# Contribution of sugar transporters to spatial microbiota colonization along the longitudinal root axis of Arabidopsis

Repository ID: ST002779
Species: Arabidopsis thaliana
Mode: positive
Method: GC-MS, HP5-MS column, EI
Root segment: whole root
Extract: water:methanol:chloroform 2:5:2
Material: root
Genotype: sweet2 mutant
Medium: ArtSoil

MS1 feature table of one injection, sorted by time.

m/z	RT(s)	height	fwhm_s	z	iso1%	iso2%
117.0	811	9.9e3	2	-	-	-
394.2	811	9.6e3	2	1	38	25
305.1	811	4.0e3	2	-	-	-
266.0	811	2.0e3	2	-	-	-
421.1	811	1.7e3	2	-	-	-
430.2	811	1.7e3	1	1	45	-
306.1	811	2.5e3	2	-	-	-
389.1	812	2.0e3	1	-	-	-
211.0	812	7.1e3	2	-	-	-
256.0	812	4.6e3	2	-	-	-
387.1	812	4.2e3	1	1	32	-
341.1	812	3.5e3	2	-	-	-
328.0	812	3.0e3	2	-	-	-
373.1	812	2.6e3	1	1	39	20
241.0	812	2.4e3	4	-	-	-
225.0	812	2.2e3	2	-	-	-
314.1	812	2.0e3	2	-	-	-
315.1	812	1.0e4	2	1	28	-
370.1	812	7.0e3	2	1	26	16
445.1	812	6.9e3	2	1	40	26
285.0	812	2.1e3	2	1	29	-
154.1	813	6.9e3	2	-	-	-
184.0	813	1.6e3	3	-	-	-
130.1	814	1.5e4	2	-	-	-
132.0	814	1.4e4	2	-	-	-
188.1	814	1.3e4	2	-	-	-
216.1	814	1.1e4	1	-	-	-
72.1	814	1.1e4	2	-	-	-
228.1	814	1.1e4	1	-	-	-
244.1	814	1.1e4	2	-	-	-
83.1	814	9.0e3	2	-	-	-
140.0	814	8.4e3	2	-	-	-
231.1	814	7.9e3	2	-	-	-
84.0	814	7.2e3	2	-	-	-
302.1	814	6.5e3	2	-	-	-
172.1	814	6.1e3	2	-	-	-
61.0	814	4.6e3	2	1	11	19
102.0	814	4.4e3	2	-	-	-
174.1	814	4.0e3	2	-	-	-
98.0	814	3.8e3	2	-	-	-
135.0	814	3.4e3	2	-	-	-
214.0	814	2.5e3	2	-	-	-
160.0	814	2.5e3	2	-	-	-
90.0	814	2.3e3	2	-	-	-
212.0	814	2.0e3	2	-	-	-
107.0	814	1.6e3	4	-	-	-
344.2	814	1.1e4	2	-	-	-
101.0	814	9.3e3	4	-	-	-
272.1	814	8.7e3	2	-	-	-
258.1	814	8.5e3	2	-	-	-
291.1	814	7.9e3	2	-	-	-
113.0	814	7.7e3	2	-	-	-
112.0	814	6.9e3	2	-	-	-
144.1	814	5.9e3	2	-	-	-
134.0	814	5.6e3	3	-	-	-
86.0	814	4.6e3	2	-	-	-
85.0	814	4.0e3	3	-	-	-
202.1	814	3.7e3	2	-	-	-
213.1	814	3.4e3	2	-	-	-
167.0	814	3.2e3	2	-	-	-
99.0	814	3.2e3	2	-	-	-
183.0	814	3.2e3	2	-	-	-
70.0	814	3.1e3	2	-	-	-
141.0	814	2.9e3	3	-	-	-
118.0	814	2.8e3	2	-	-	-
190.1	814	2.7e3	2	-	-	-
200.0	814	2.5e3	2	-	-	-
329.1	814	2.4e3	2	-	-	-
162.0	814	2.0e3	2	-	-	-
187.0	814	2.0e3	2	-	-	-
304.1	814	1.8e3	2	-	-	-
173.1	814	7.4e3	2	-	-	-
221.0	814	5.8e3	2	1	24	14
105.0	814	3.7e3	3	-	-	-
259.1	814	3.6e3	2	-	-	-
153.0	814	3.1e3	2	-	-	-
303.1	814	3.0e3	2	-	-	-
89.0	814	2.7e3	5	-	-	-
91.0	814	2.5e3	3	-	-	-
239.0	814	1.9e3	2	-	-	-
185.0	814	1.6e3	3	-	-	-
137.0	814	1.6e3	2	-	-	-
243.1	814	8.3e3	2	-	-	-
143.0	814	7.3e3	2	-	-	-
345.1	814	5.3e3	2	-	-	-
346.1	814	2.7e3	2	-	-	-
177.0	814	2.5e3	2	-	-	-
170.0	814	1.9e3	2	-	-	-
111.0	814	1.8e3	3	-	-	-
169.0	814	8.2e3	1	-	-	-
317.1	814	4.0e3	2	-	-	-
119.0	814	3.1e3	3	-	-	-
215.0	814	2.8e3	2	-	-	-
271.0	814	2.4e3	2	-	-	-
151.0	814	2.2e3	3	-	-	-
81.0	814	2.2e3	2	-	-	-
331.1	815	4.9e3	2	1	36	-
318.1	815	4.0e3	1	-	-	-
163.0	815	3.8e3	2	-	-	-
319.1	815	3.1e3	2	-	-	-
255.1	815	3.0e3	2	-	-	-
435.1	815	1.9e3	2	-	-	-
253.0	815	4.2e3	2	-	-	-
309.1	815	2.0e3	2	1	31	14
292.1	817	1.3e4	2	1	27	16
333.1	818	2.4e3	2	1	35	23
277.1	818	2.1e3	2	-	-	-
204.1	818	9.4e3	2	-	-	-
247.1	819	4.8e3	2	1	24	-
161.0	819	1.7e3	2	-	-	-
146.1	820	2.4e3	3	-	-	-
317.1	821	5.3e3	2	1	31	18
201.1	821	4.0e3	2	1	20	-
152.0	821	2.5e3	2	-	-	-
140.0	821	2.4e3	2	-	-	-
135.0	821	2.1e3	2	-	-	-
97.0	821	2.0e3	4	-	-	-
310.0	821	1.8e3	2	-	-	-
221.0	821	7.3e3	2	1	21	13
251.1	821	5.2e3	2	-	-	-
104.0	821	2.5e3	2	-	-	-
253.0	821	2.0e3	2	-	-	-
193.0	821	1.8e3	2	-	-	-
252.0	821	1.7e3	2	-	-	-
220.0	821	1.7e3	3	-	-	-
192.0	821	1.6e3	3	-	-	-
188.1	822	4.7e3	2	-	-	-
333.1	822	1.8e3	2	1	29	22
257.1	822	6.1e3	3	1	27	17
146.0	823	2.3e3	1	-	-	-
174.1	824	1.6e3	2	-	-	-
292.1	825	6.4e3	2	1	33	17
204.0	827	3.1e3	2	-	-	-
257.0	828	2.7e3	2	-	-	-
280.1	828	2.6e3	2	-	-	-
118.0	828	4.7e3	2	-	-	-
309.1	828	2.4e3	2	1	27	17
121.0	829	6.9e3	2	1	13	-
93.0	829	2.3e3	3	-	-	-
65.0	829	1.8e3	2	-	-	-
94.0	829	1.8e3	2	-	-	-
107.0	829	1.6e3	3	-	-	-
214.1	830	8.5e3	2	1	25	-
120.0	830	5.8e3	2	-	-	-
91.0	830	3.0e3	3	-	-	-
116.0	830	2.9e3	3	-	-	-
133.0	830	8.3e3	3	-	-	-
82.0	830	2.2e3	2	-	-	-
307.1	830	1.7e3	2	-	-	-
172.1	831	4.8e3	2	-	-	-
129.0	831	4.5e3	2	-	-	-
191.0	831	3.4e3	3	-	-	-
115.0	831	3.4e3	2	-	-	-
156.0	831	2.9e3	4	-	-	-
89.0	831	2.9e3	4	-	-	-
219.0	831	2.2e3	2	-	-	-
186.0	831	2.1e3	2	-	-	-
173.0	831	1.8e3	2	-	-	-
228.0	831	1.6e3	2	-	-	-
216.0	831	1.6e3	2	-	-	-
244.1	831	1.2e4	2	1	23	15
128.1	831	1.2e4	2	-	-	-
392.2	831	9.4e3	3	1	30	16
258.1	831	6.4e3	2	1	24	19
276.1	831	3.9e3	3	1	26	-
218.1	831	3.2e3	2	-	-	-
451.2	831	2.1e3	2	1	39	21
154.0	831	2.1e3	2	-	-	-
346.1	831	1.9e3	2	-	-	-
227.0	831	1.8e3	4	-	-	-
302.1	831	6.2e3	4	1	32	18
189.0	832	2.3e3	4	-	-	-
255.0	832	1.9e3	2	-	-	-
372.1	832	1.9e3	2	-	-	-
155.0	833	3.9e3	4	-	-	-
355.0	833	3.4e3	2	-	-	-
221.0	833	4.0e3	2	1	26	17
281.0	833	2.6e3	3	-	-	-
431.1	833	2.1e3	2	1	26	15
429.1	833	5.8e3	2	-	-	-
430.1	833	2.9e3	2	-	-	-
341.0	833	2.8e3	2	1	38	-
146.1	833	2.4e3	2	-	-	-
118.0	834	1.6e3	3	-	-	-
102.0	835	1.8e3	2	-	-	-
243.1	835	1.7e3	2	-	-	-
246.1	835	6.2e3	2	1	23	14
270.1	835	4.9e3	1	1	30	16
130.0	835	4.4e3	2	-	-	-
143.0	835	2.2e3	2	-	-	-
360.1	835	2.2e3	1	1	34	20
227.0	835	1.9e3	2	-	-	-
231.0	835	1.6e3	2	-	-	-
305.1	836	4.1e3	2	1	35	21
230.0	836	3.0e3	2	-	-	-
255.0	836	2.8e3	1	1	25	-
299.0	836	2.5e3	2	-	-	-
357.1	836	2.4e3	2	1	27	21
318.1	836	1.9e3	1	-	-	-
139.9	837	1.6e3	1	-	-	-
193.0	837	2.9e3	2	1	24	-
370.1	837	1.7e3	1	1	34	25
146.1	838	3.1e3	2	-	-	-
174.0	838	2.0e3	2	-	-	-
142.0	838	3.6e3	3	-	-	-
191.1	838	1.4e4	2	1	24	-
256.0	840	1.9e3	2	-	-	-
157.0	840	3.9e3	3	-	-	-
292.1	840	3.8e3	2	-	-	-
117.0	840	8.5e3	3	1	16	-
245.0	840	3.9e3	2	-	-	-
135.0	840	2.3e3	3	-	-	-
333.1	841	7.8e3	2	1	35	20
143.0	841	7.6e3	2	-	-	-
229.1	841	6.7e3	2	-	-	-
319.1	841	6.1e3	2	-	-	-
115.0	841	5.9e3	2	-	-	-
301.1	841	5.5e3	2	-	-	-
72.1	841	5.4e3	3	-	-	-
190.0	841	4.0e3	2	-	-	-
163.0	841	3.4e3	2	-	-	-
171.0	841	3.1e3	2	-	-	-
320.1	841	2.6e3	2	-	-	-
201.0	841	2.6e3	2	-	-	-
223.0	841	2.5e3	2	1	25	13
287.0	841	2.4e3	2	1	31	25
97.0	841	2.2e3	3	-	-	-
168.9	841	2.1e3	2	-	-	-
173.0	841	1.9e3	2	-	-	-
145.0	841	1.9e3	2	-	-	-
138.9	841	1.8e3	2	-	-	-
144.0	841	1.8e3	2	-	-	-
246.0	841	1.8e3	2	-	-	-
392.1	841	1.7e3	2	-	-	-
217.1	841	1.2e4	3	1	25	22
231.1	841	1.2e4	2	1	24	18
285.0	841	7.8e3	2	1	26	-
67.0	841	7.7e3	2	-	-	-
303.1	841	6.6e3	2	1	32	-
215.0	841	5.7e3	2	-	-	-
222.1	841	4.3e3	2	-	-	-
189.0	841	4.1e3	3	-	-	-
116.0	841	3.8e3	3	-	-	-
141.0	841	2.9e3	2	-	-	-
111.0	841	2.7e3	2	-	-	-
331.1	841	2.6e3	2	1	34	-
155.0	841	2.3e3	4	-	-	-
244.0	841	2.0e3	2	-	-	-
95.0	841	2.0e3	2	-	-	-
302.0	841	1.9e3	2	-	-	-
139.0	841	1.8e3	2	-	-	-
421.2	841	1.8e3	2	1	41	-
214.0	841	1.6e3	2	-	-	-
99.0	841	2.7e3	3	-	-	-
230.0	841	2.1e3	2	-	-	-
216.0	841	1.7e3	2	-	-	-
281.0	842	2.1e3	3	-	-	-
146.1	844	3.2e3	3	-	-	-
242.2	844	2.8e3	2	-	-	-
132.0	845	8.2e3	2	-	-	-
129.0	845	6.3e3	2	-	-	-
160.1	845	5.8e3	2	-	-	-
145.0	845	4.7e3	2	-	-	-
346.2	845	2.1e3	2	-	-	-
201.0	845	1.7e3	3	-	-	-
257.1	845	1.7e3	2	-	-	-
300.1	845	1.6e3	2	-	-	-
191.0	846	4.0e3	3	-	-	-
218.1	846	4.6e3	3	-	-	-
119.0	846	2.2e3	4	-	-	-
118.0	847	5.9e3	3	-	-	-
209.1	847	4.7e3	2	-	-	-
224.1	847	4.6e3	2	1	20	23
194.0	847	2.0e3	2	-	-	-
231.0	847	2.0e3	3	-	-	-
305.1	847	2.4e3	3	-	-	-
292.1	847	7.3e3	2	1	30	18
333.1	847	6.9e3	2	1	32	18
219.1	847	2.7e3	4	-	-	-
173.0	852	1.7e3	3	-	-	-
316.0	852	1.8e3	2	-	-	-
160.0	853	1.9e3	2	-	-	-
379.1	856	1.9e3	2	-	-	-
132.0	857	3.2e3	3	-	-	-
233.0	857	3.1e3	2	-	-	-
191.1	857	7.0e3	3	1	24	-
205.1	857	6.8e3	2	-	-	-
130.0	857	6.7e3	3	-	-	-
204.0	857	6.6e3	2	-	-	-
72.1	857	6.3e3	2	-	-	-
156.0	857	5.4e3	2	-	-	-
232.0	857	5.3e3	2	-	-	-
163.0	857	4.2e3	2	-	-	-
244.1	857	3.8e3	3	-	-	-
115.0	857	3.6e3	2	-	-	-
272.1	857	3.1e3	2	-	-	-
102.0	857	2.8e3	2	-	-	-
261.0	857	2.5e3	2	-	-	-
186.0	857	2.4e3	2	-	-	-
86.9	857	2.3e3	3	-	-	-
229.0	857	2.3e3	2	-	-	-
61.0	857	2.2e3	3	-	-	-
273.0	857	2.2e3	2	-	-	-
97.0	857	1.9e3	4	-	-	-
171.0	857	1.7e3	3	-	-	-
302.0	857	1.6e3	2	-	-	-
217.1	857	1.3e4	3	-	-	-
247.1	857	9.9e3	2	1	25	9
189.1	857	9.9e3	2	-	-	-
116.0	857	7.8e3	2	-	-	-
172.1	857	7.7e3	2	-	-	-
176.0	857	7.7e3	2	1	22	11
100.0	857	7.1e3	3	-	-	-
264.1	857	6.2e3	2	1	23	12
146.1	857	6.0e3	12	-	-	-
258.1	857	5.2e3	2	-	-	-
214.1	857	5.0e3	2	-	-	-
288.1	857	4.5e3	2	-	-	-
230.1	857	4.4e3	2	-	-	-
200.0	857	3.9e3	2	-	-	-
142.0	857	3.3e3	2	-	-	-
216.0	857	3.3e3	2	-	-	-
190.1	857	3.2e3	2	-	-	-
228.0	857	3.1e3	2	-	-	-
113.0	857	3.0e3	3	-	-	-
99.0	857	3.0e3	2	-	-	-
406.1	857	2.9e3	2	1	42	28
203.0	857	2.9e3	2	-	-	-
234.0	857	2.7e3	2	-	-	-
422.1	857	2.7e3	2	1	29	21
378.1	857	2.6e3	2	-	-	-
150.0	857	2.4e3	2	-	-	-
83.0	857	2.4e3	4	-	-	-
304.0	857	2.3e3	2	-	-	-
184.0	857	2.1e3	3	-	-	-
86.0	857	1.9e3	2	-	-	-
206.0	857	1.9e3	3	-	-	-
289.1	857	1.7e3	2	-	-	-
242.0	857	1.7e3	2	-	-	-
114.0	857	1.7e3	2	-	-	-
168.0	857	1.7e3	1	-	-	-
143.0	857	1.2e4	2	1	18	26
101.0	857	8.7e3	2	-	-	-
218.0	857	6.0e3	3	-	-	-
257.1	857	4.6e3	2	-	-	-
188.0	857	3.6e3	3	-	-	-
215.0	857	3.4e3	2	-	-	-
332.1	857	3.1e3	2	-	-	-
226.0	857	2.1e3	2	-	-	-
256.0	857	2.0e3	2	-	-	-
128.0	857	1.9e3	4	-	-	-
262.0	857	1.9e3	4	-	-	-
201.0	857	1.9e3	2	-	-	-
274.0	857	1.7e3	2	-	-	-
160.0	857	1.7e3	5	-	-	-
161.0	857	1.6e3	2	-	-	-
155.0	857	1.6e3	7	-	-	-
98.0	857	1.6e3	3	-	-	-
259.0	858	2.1e3	3	-	-	-
169.0	858	1.6e3	3	-	-	-
275.1	859	2.3e3	2	-	-	-
347.1	861	2.2e3	2	-	-	-
279.1	862	3.1e3	2	1	30	-
264.1	862	1.3e4	2	1	25	11
221.1	863	7.2e3	2	-	-	-
369.1	863	1.6e3	2	-	-	-
281.0	863	3.5e3	2	1	27	17
219.0	863	3.4e3	2	-	-	-
242.0	863	2.9e3	2	-	-	-
159.0	863	2.6e3	2	-	-	-
295.1	863	2.5e3	2	1	33	21
271.1	863	2.4e3	2	-	-	-
222.0	863	2.0e3	2	-	-	-
243.1	864	3.0e3	2	-	-	-
335.1	864	5.4e3	2	1	28	24
307.1	864	2.1e3	2	-	-	-
156.0	866	3.0e3	2	-	-	-
327.0	866	1.7e3	2	1	30	-
202.0	866	1.8e3	2	-	-	-
172.0	866	1.6e3	3	-	-	-
130.0	866	5.9e3	2	-	-	-
214.0	866	3.8e3	2	-	-	-
84.0	866	3.1e3	2	-	-	-
155.0	866	2.0e3	2	-	-	-
169.9	866	1.8e3	2	-	-	-
213.1	867	1.4e4	2	-	-	-
227.1	867	3.5e3	2	-	-	-
245.1	870	9.2e3	2	-	-	-
246.1	870	4.4e3	2	-	-	-
258.0	870	2.6e3	3	-	-	-
156.0	870	2.0e3	4	-	-	-
176.0	871	3.0e3	1	-	-	-
87.0	872	2.3e3	4	-	-	-
186.0	872	1.8e3	2	-	-	-
101.0	872	5.2e3	3	-	-	-
145.0	872	4.6e3	2	-	-	-
229.1	872	3.0e3	2	-	-	-
350.1	872	2.9e3	2	-	-	-
150.0	872	2.7e3	3	-	-	-
215.0	872	2.1e3	3	-	-	-
